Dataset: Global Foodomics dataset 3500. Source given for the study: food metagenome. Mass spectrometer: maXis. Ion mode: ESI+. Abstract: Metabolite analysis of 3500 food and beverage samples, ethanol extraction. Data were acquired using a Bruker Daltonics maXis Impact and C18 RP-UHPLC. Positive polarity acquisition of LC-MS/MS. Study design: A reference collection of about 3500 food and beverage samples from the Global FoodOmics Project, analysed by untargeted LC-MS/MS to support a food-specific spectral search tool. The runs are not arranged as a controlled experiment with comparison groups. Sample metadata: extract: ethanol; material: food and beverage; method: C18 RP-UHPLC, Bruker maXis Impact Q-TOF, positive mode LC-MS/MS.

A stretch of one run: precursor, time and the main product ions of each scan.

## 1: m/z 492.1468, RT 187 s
(137.022;32)
(287.057;88)
(309.036;78)
(310.035;32)
(317.081;42)
(327.050;31)
(329.067;77)
(360.105;123)
(471.093;46)
(492.148;999)

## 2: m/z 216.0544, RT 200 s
(91.055;23)
(94.042;29)
(95.048;28)
(117.022;19)
(122.035;127)
(123.043;41)
(132.023;15)
(137.059;999)
(138.064;87)
(139.065;21)
(147.042;15)
(148.995;17)
(151.077;17)
(152.985;15)
(160.029;15)
(160.989;43)
(167.001;22)
(177.995;62)
(179.001;85)
(180.003;19)
(181.987;17)
(185.008;21)
(192.006;36)
(193.016;29)
(196.003;77)
(197.012;108)
(202.018;16)
(203.021;16)
(209.009;20)
(210.019;46)
(211.029;25)

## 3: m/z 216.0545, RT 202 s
(91.058;14)
(94.042;45)
(95.049;25)
(103.025;17)
(117.016;22)
(119.049;15)
(122.035;137)
(123.043;48)
(124.032;18)
(130.981;16)
(137.059;999)
(138.063;65)
(147.048;13)
(148.992;21)
(151.076;21)
(152.988;15)
(160.990;40)
(167.004;27)
(170.996;17)
(177.993;60)
(179.002;113)
(185.010;13)
(192.009;40)
(193.017;19)
(196.005;74)
(197.013;117)
(198.014;16)
(209.014;20)
(210.018;41)
(211.029;38)
(211.964;15)
(214.014;20)

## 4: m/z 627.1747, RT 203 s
(147.045;23)
(177.051;13)
(207.062;21)
(235.027;133)
(253.038;430)
(254.040;54)
(257.031;14)
(271.049;999)
(272.051;123)
(273.055;29)
(275.040;13)
(289.060;162)
(290.060;13)
(294.065;19)
(391.101;17)
(420.096;21)
(431.100;451)
(432.103;140)
(433.093;18)
(435.122;16)
(449.114;45)
(453.131;22)
(464.153;93)
(477.996;19)
(478.976;13)
(542.003;26)
(623.037;12)
(624.035;316)
(624.178;22)
(625.035;49)

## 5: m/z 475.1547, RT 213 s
(97.029;36)
(106.028;169)
(109.026;52)
(124.039;296)
(125.043;28)
(127.038;45)
(129.097;32)
(134.063;28)
(147.043;33)
(162.055;999)
(163.058;82)
(177.055;37)
(181.051;29)
(190.047;167)
(204.064;34)
(208.060;215)
(249.075;28)
(250.075;93)
(251.070;30)
(268.036;37)
(268.082;490)
(269.087;64)
(271.065;57)
(272.060;31)
(287.053;30)
(308.064;30)
(311.053;69)
(323.094;103)
(324.094;30)
(429.127;86)
(457.124;27)

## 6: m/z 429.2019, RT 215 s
(131.048;74)
(137.058;28)
(146.061;34)
(154.088;58)
(157.024;29)
(161.062;51)
(162.059;26)
(163.075;44)
(177.047;33)
(185.023;17)
(186.057;53)
(189.053;55)
(190.087;21)
(191.069;25)
(203.063;18)
(206.117;17)
(212.047;19)
(217.049;153)
(218.081;238)
(219.085;51)
(229.048;26)
(234.076;136)
(235.081;28)
(246.076;266)
(247.078;34)
(259.096;999)
(260.100;177)
(261.088;20)
(264.082;17)
(288.122;424)
(289.124;112)
(290.130;19)
(305.149;194)
(306.153;38)
(412.173;20)
(429.202;100)

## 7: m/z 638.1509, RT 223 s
(110.070;20)
(147.042;31)
(162.057;71)
(163.038;49)
(177.056;30)
(207.072;19)
(208.058;21)
(287.054;999)
(288.058;205)
(289.059;41)
(303.087;110)
(635.193;19)
(638.147;38)

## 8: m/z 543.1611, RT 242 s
(104.054;10)
(109.029;21)
(127.039;17)
(145.051;15)
(146.060;999)
(147.063;113)
(148.064;18)
(162.055;150)
(163.061;13)
(174.055;278)
(175.057;34)
(177.053;34)
(190.049;37)
(192.064;95)
(207.067;12)
(208.060;44)
(246.073;20)
(264.085;11)
(300.086;29)
(318.096;25)
(336.100;18)
(540.160;14)

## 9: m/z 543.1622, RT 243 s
(91.057;22)
(97.028;24)
(127.039;28)
(146.060;999)
(147.062;153)
(162.054;336)
(163.060;57)
(174.054;280)
(175.057;59)
(177.052;48)
(190.048;83)
(192.064;70)
(207.068;27)
(208.062;56)
(235.108;27)
(318.097;41)
(540.144;28)

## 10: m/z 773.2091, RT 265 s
(162.055;22)
(174.054;12)
(177.058;33)
(190.051;21)
(207.065;14)
(208.062;14)
(319.059;119)
(323.092;36)
(324.101;13)
(325.106;23)
(335.094;15)
(345.098;17)
(351.011;18)
(351.086;999)
(352.090;243)
(353.092;32)
(367.172;16)
(369.099;93)
(370.099;30)
(387.104;41)
(425.217;26)
(426.208;12)
(433.163;18)
(671.150;12)
(689.174;13)
(708.174;12)

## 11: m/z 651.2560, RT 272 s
(145.029;128)
(146.056;17)
(149.062;18)
(162.059;24)
(167.070;98)
(168.052;16)
(177.055;999)
(178.059;59)
(179.059;18)
(181.049;19)
(207.064;45)
(213.127;19)
(225.077;18)
(231.066;38)
(232.066;18)
(248.127;41)
(265.155;211)
(266.157;33)
(291.133;62)
(292.144;27)
(345.097;44)
(367.113;27)
(369.097;108)
(370.102;33)
(385.131;26)
(457.198;39)
(460.174;29)
(460.669;19)
(463.187;59)
(464.186;37)

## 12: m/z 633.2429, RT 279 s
(89.108;35)
(117.033;28)
(145.028;129)
(146.036;23)
(151.037;66)
(177.054;999)
(178.060;124)
(181.051;26)
(207.065;32)
(248.128;66)
(265.156;360)
(266.158;53)
(281.079;61)
(291.068;24)
(297.109;76)
(309.076;257)
(310.080;52)
(311.087;28)
(313.107;67)
(323.091;194)
(324.091;32)
(325.106;74)
(326.077;76)
(327.085;29)
(337.070;36)
(341.037;25)
(341.103;423)
(342.102;83)
(351.087;352)
(352.089;109)
(369.097;257)
(370.101;71)
(411.193;30)
(439.187;89)
(457.199;60)
(615.222;26)

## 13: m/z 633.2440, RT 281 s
(120.074;37)
(129.100;37)
(145.028;110)
(147.045;50)
(177.054;999)
(178.058;104)
(179.067;34)
(207.063;80)
(248.127;87)
(265.095;47)
(265.153;190)
(266.156;54)
(291.066;71)
(297.111;107)
(309.076;175)
(310.078;51)
(313.105;74)
(323.093;368)
(324.096;60)
(326.080;80)
(341.104;272)
(342.104;77)
(351.086;83)
(352.087;34)
(369.099;160)
(411.195;48)
(439.181;91)
(617.232;36)

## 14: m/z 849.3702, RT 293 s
(145.030;59)
(147.042;287)
(162.054;83)
(177.055;865)
(178.056;79)
(190.052;51)
(207.061;73)
(209.080;40)
(218.118;62)
(248.131;49)
(291.067;52)
(323.090;360)
(324.096;145)
(411.191;302)
(412.194;84)
(422.162;79)
(437.169;72)
(438.175;43)
(439.187;999)
(440.190;261)
(441.194;67)
(465.169;51)
(557.229;100)
(585.224;337)
(586.229;101)
(587.233;92)
(615.234;277)
(616.239;165)
(673.335;56)
(847.297;51)
(849.367;49)

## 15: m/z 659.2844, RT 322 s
(117.036;30)
(145.029;193)
(177.055;999)
(178.059;116)
(265.156;29)
(308.071;34)
(323.088;34)
(325.104;59)
(351.094;59)
(422.163;37)
(439.188;53)
(586.219;33)
(615.230;37)

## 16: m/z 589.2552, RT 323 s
(130.063;38)
(145.026;123)
(177.055;640)
(178.060;62)
(201.054;121)
(227.070;38)
(265.087;190)
(265.155;171)
(266.094;44)
(266.158;63)
(293.079;230)
(294.089;57)
(297.111;163)
(301.108;122)
(307.096;298)
(308.101;125)
(309.103;39)
(325.107;999)
(326.112;265)
(413.204;56)

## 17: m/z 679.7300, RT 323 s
(104.053;111)
(127.088;46)
(159.092;54)
(160.078;61)
(177.055;142)
(203.083;43)
(221.042;101)
(233.096;43)
(256.142;48)
(284.137;72)
(295.098;43)
(323.091;314)
(325.093;44)
(335.091;52)
(341.102;57)
(355.081;999)
(356.086;141)
(478.143;182)
(506.155;75)
(507.661;53)
(519.162;161)
(519.660;202)
(520.153;56)
(528.164;154)
(528.672;99)
(529.161;46)
(529.670;49)
(556.189;50)
(563.695;50)
(565.197;48)
(569.683;64)
(570.185;52)
(671.149;75)
(679.731;63)

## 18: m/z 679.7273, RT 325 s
(104.054;54)
(137.056;41)
(177.054;82)
(203.036;57)
(221.043;305)
(295.093;72)
(308.067;41)
(323.091;574)
(324.096;153)
(329.105;42)
(333.076;52)
(335.091;99)
(341.102;287)
(347.181;60)
(353.228;294)
(355.081;999)
(356.087;208)
(357.084;45)
(361.068;54)
(478.145;85)
(523.090;48)
(537.114;98)
(555.128;45)
(569.686;47)
(570.178;46)

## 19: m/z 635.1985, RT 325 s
(167.068;44)
(177.054;163)
(353.226;42)
(369.132;62)
(635.199;999)

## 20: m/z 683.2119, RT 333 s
(137.060;15)
(235.071;22)
(263.071;26)
(264.079;14)
(291.065;26)
(295.097;58)
(296.102;14)
(299.122;18)
(308.066;40)
(323.091;999)
(324.095;202)
(325.096;27)
(326.123;15)
(341.098;48)
(343.116;16)
(351.212;24)
(353.231;186)
(354.233;58)

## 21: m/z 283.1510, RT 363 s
(112.075;28)
(115.054;368)
(117.069;23)
(131.048;11)
(135.044;442)
(136.050;22)
(143.048;302)
(144.054;38)
(150.087;17)
(151.101;39)
(159.043;89)
(171.044;271)
(172.047;13)
(173.059;94)
(201.054;999)
(202.058;69)

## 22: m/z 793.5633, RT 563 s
(86.096;34)
(125.001;15)
(146.981;97)
(184.073;999)
(185.077;50)
(186.080;14)
(196.076;18)
(263.237;18)
(502.327;20)
(599.501;49)
(600.493;17)
(621.485;100)
(622.487;42)
(623.497;21)
(745.480;96)
(746.482;42)
(747.500;14)
(782.568;128)
(783.566;43)
(784.584;36)

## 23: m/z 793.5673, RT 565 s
(86.097;27)
(146.980;115)
(164.991;15)
(184.073;999)
(185.077;75)
(186.076;18)
(196.069;24)
(465.241;19)
(502.324;25)
(503.333;14)
(599.506;56)
(601.521;31)
(621.487;102)
(622.491;52)
(623.493;25)
(745.479;133)
(746.480;60)
(747.498;14)
(748.510;18)
(782.571;127)
(783.575;70)
(784.586;29)
(785.579;14)
(791.565;19)

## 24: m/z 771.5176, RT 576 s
(95.087;63)
(97.102;26)
(107.087;28)
(109.102;37)
(121.101;30)
(123.114;26)
(135.118;43)
(149.133;48)
(175.149;32)
(184.073;743)
(195.001;57)
(245.227;42)
(263.237;140)
(264.237;64)
(313.272;64)
(337.274;198)
(338.279;46)
(380.212;33)
(433.233;171)
(434.237;37)
(457.233;266)
(458.238;60)
(491.370;38)
(575.502;33)
(599.502;999)
(600.505;470)
(601.515;205)
(602.524;38)
(603.542;48)
(769.494;78)
(769.598;41)

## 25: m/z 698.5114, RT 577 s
(263.233;38)
(306.280;999)
(307.283;207)
(308.286;36)
(337.271;32)
(599.504;148)
(600.511;44)
(601.520;94)
(602.516;51)

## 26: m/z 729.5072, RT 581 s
(155.011;57)
(184.073;560)
(206.211;61)
(239.234;84)
(306.277;349)
(313.275;999)
(314.278;140)
(315.281;50)
(320.293;53)
(337.273;851)
(338.279;170)
(447.284;57)
(575.497;70)
(711.509;84)
(712.509;54)
(729.507;103)

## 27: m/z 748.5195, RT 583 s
(81.073;22)
(95.087;22)
(97.102;13)
(121.100;22)
(123.116;30)
(184.073;411)
(185.078;29)
(239.237;22)
(245.226;13)
(257.248;20)
(263.243;30)
(265.250;19)
(266.254;19)
(306.283;19)
(307.283;18)
(308.295;24)
(310.307;13)
(313.273;999)
(314.277;168)
(315.282;21)
(337.274;865)
(338.278;146)
(339.282;37)
(340.282;14)
(573.484;53)
(574.488;24)
(575.503;87)
(576.508;23)
(577.510;18)
(602.527;24)
(603.532;87)
(604.538;280)
(605.542;95)
(606.547;13)
(711.492;18)
(746.605;35)

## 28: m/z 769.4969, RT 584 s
(81.072;47)
(120.965;53)
(164.007;97)
(184.074;577)
(195.003;208)
(245.223;65)
(263.238;61)
(313.272;333)
(314.275;88)
(337.273;326)
(338.277;99)
(339.289;68)
(377.265;49)
(415.222;96)
(433.232;999)
(433.310;42)
(434.235;188)
(435.240;57)
(439.226;129)
(457.231;909)
(458.235;225)
(459.238;50)
(491.381;45)
(507.274;42)
(599.448;45)
(599.504;521)
(600.518;122)
(601.520;140)
(602.527;56)
(603.536;80)
(627.539;78)
(628.530;60)
(723.492;58)
(766.537;79)
(767.541;45)
(769.499;623)

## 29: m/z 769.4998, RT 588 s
(93.071;40)
(109.102;42)
(120.968;113)
(123.117;43)
(135.117;40)
(164.010;54)
(176.989;53)
(184.073;639)
(195.003;255)
(263.237;59)
(313.273;390)
(314.273;81)
(337.272;399)
(338.278;130)
(339.287;51)
(415.221;97)
(433.122;42)
(433.233;999)
(434.233;279)
(439.221;78)
(457.232;928)
(458.234;218)
(459.245;41)
(575.501;52)
(599.506;376)
(600.513;128)
(601.522;125)
(602.525;44)
(603.538;46)
(625.514;64)
(627.537;140)
(628.537;45)
(629.536;52)
(766.531;50)
(767.543;41)
(769.498;613)

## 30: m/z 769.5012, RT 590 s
(120.966;91)
(135.115;42)
(164.006;45)
(176.991;39)
(184.072;431)
(195.003;214)
(263.240;34)
(313.275;278)
(314.280;61)
(337.273;380)
(338.277;100)
(339.284;100)
(359.258;36)
(415.222;88)
(433.232;999)
(434.236;175)
(435.243;39)
(439.220;69)
(440.220;52)
(457.232;792)
(458.234;205)
(459.237;44)
(491.365;48)
(599.503;258)
(600.501;138)
(601.516;114)
(602.516;66)
(603.534;57)
(627.539;163)
(628.526;39)
(629.542;33)
(751.495;60)
(752.497;32)
(766.544;51)
(767.494;31)
(769.497;717)

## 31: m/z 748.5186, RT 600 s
(83.086;10)
(98.984;12)
(109.104;19)
(123.116;28)
(135.116;12)
(149.134;12)
(155.010;31)
(184.074;381)
(185.076;24)
(211.037;14)
(239.234;12)
(263.239;16)
(306.277;13)
(307.282;15)
(308.291;31)
(309.298;20)
(310.301;22)
(313.274;999)
(314.277;174)
(315.279;31)
(337.274;902)
(338.277;141)
(339.283;26)
(340.289;13)
(449.261;10)
(575.505;76)
(576.512;25)
(577.526;15)
(603.531;27)
(604.537;110)
(605.543;27)
(711.498;72)
(712.497;25)
(746.583;20)

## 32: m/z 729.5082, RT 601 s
(95.084;26)
(109.103;35)
(123.117;27)
(147.112;26)
(155.010;107)
(163.152;30)
(184.072;79)
(211.036;50)
(225.036;29)
(239.236;28)
(245.219;24)
(263.236;49)
(306.279;72)
(307.266;27)
(313.273;999)
(314.275;204)
(337.274;984)
(338.276;165)
(339.287;55)
(375.236;27)
(575.500;109)
(576.507;28)
(577.515;32)
(589.517;27)
(711.491;239)
(712.502;120)
(713.512;74)
(727.471;123)
(727.965;89)

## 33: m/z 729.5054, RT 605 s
(81.070;29)
(83.086;29)
(107.086;23)
(109.103;24)
(123.116;33)
(137.130;27)
(149.134;31)
(155.012;112)
(175.149;23)
(184.069;51)
(211.034;63)
(239.237;26)
(263.237;56)
(306.277;93)
(307.281;29)
(313.212;24)
(313.275;999)
(314.278;211)
(315.281;24)
(337.273;887)
(338.276;223)
(339.283;39)
(375.228;30)
(575.504;87)
(577.510;23)
(589.513;31)
(590.529;22)
(591.505;34)
(711.494;278)
(712.502;116)
(713.502;27)
(727.473;279)
(727.971;244)

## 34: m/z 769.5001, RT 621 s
(120.966;42)
(165.160;24)
(176.991;62)
(184.073;793)
(185.077;42)
(195.004;96)
(313.272;232)
(314.277;68)
(315.279;23)
(337.272;326)
(338.278;59)
(339.289;91)
(353.265;27)
(415.223;163)
(416.224;42)
(433.233;604)
(434.235;121)
(435.236;29)
(439.221;150)
(440.225;48)
(457.232;610)
(458.234;229)
(459.239;76)
(460.251;46)
(461.261;39)
(507.274;66)
(531.270;50)
(599.503;28)
(601.518;60)
(602.521;28)
(751.489;69)
(766.523;45)
(767.520;28)
(769.498;999)

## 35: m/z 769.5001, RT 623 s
(95.086;42)
(120.966;30)
(176.993;59)
(184.073;859)
(185.075;40)
(195.006;64)
(313.273;211)
(314.277;81)
(315.279;22)
(337.274;289)
(338.274;98)
(339.288;109)
(353.264;27)
(377.265;38)
(415.218;174)
(416.224;35)
(428.250;22)
(433.234;602)
(434.238;130)
(435.232;23)
(439.222;132)
(440.225;43)
(457.234;591)
(458.237;186)
(459.248;62)
(460.248;74)
(491.374;23)
(507.272;31)
(531.261;29)
(532.274;22)
(599.492;35)
(601.522;36)
(751.488;51)
(752.481;26)
(766.522;30)
(769.499;999)

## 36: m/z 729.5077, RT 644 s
(125.000;27)
(146.983;21)
(148.994;21)
(155.009;60)
(184.073;999)
(185.077;25)
(211.040;46)
(239.233;26)
(313.273;510)
(314.221;21)
(314.278;122)
(337.272;370)
(338.279;81)
(575.514;22)
(589.522;21)
(591.532;25)
(685.446;40)
(711.495;114)
(712.504;71)
(727.485;30)

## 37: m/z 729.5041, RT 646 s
(135.119;27)
(155.012;44)
(184.073;999)
(185.073;41)
(306.279;36)
(313.273;394)
(314.277;74)
(315.279;24)
(337.271;327)
(338.277;54)
(603.535;21)
(685.426;53)
(711.493;114)
(712.509;33)
(713.508;28)

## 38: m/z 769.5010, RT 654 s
(176.992;46)
(184.075;205)
(195.005;58)
(313.273;187)
(314.278;39)
(337.274;361)
(338.279;74)
(339.288;193)
(415.221;143)
(433.233;519)
(434.238;127)
(439.223;107)
(440.223;39)
(457.232;431)
(458.235;152)
(459.247;239)
(460.254;94)
(461.256;57)
(507.265;41)
(751.492;36)
(766.530;76)
(769.501;999)

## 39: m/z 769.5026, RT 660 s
(176.994;65)
(184.074;239)
(195.003;61)
(313.271;158)
(314.272;47)
(337.274;346)
(338.278;62)
(339.289;218)
(340.299;48)
(415.221;113)
(433.233;475)
(434.243;87)
(439.222;127)
(457.231;592)
(458.235;228)
(459.251;264)
(460.251;106)
(461.254;63)
(531.276;52)
(751.487;56)
(766.542;97)
(769.504;999)

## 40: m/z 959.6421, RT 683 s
(87.043;57)
(417.250;62)
(475.285;47)
(533.332;52)
(589.369;32)
(591.369;45)
(649.410;82)
(707.457;62)
(765.490;36)
(881.583;47)
(955.759;68)
(956.766;64)
(957.169;36)
(957.664;49)
(959.641;999)
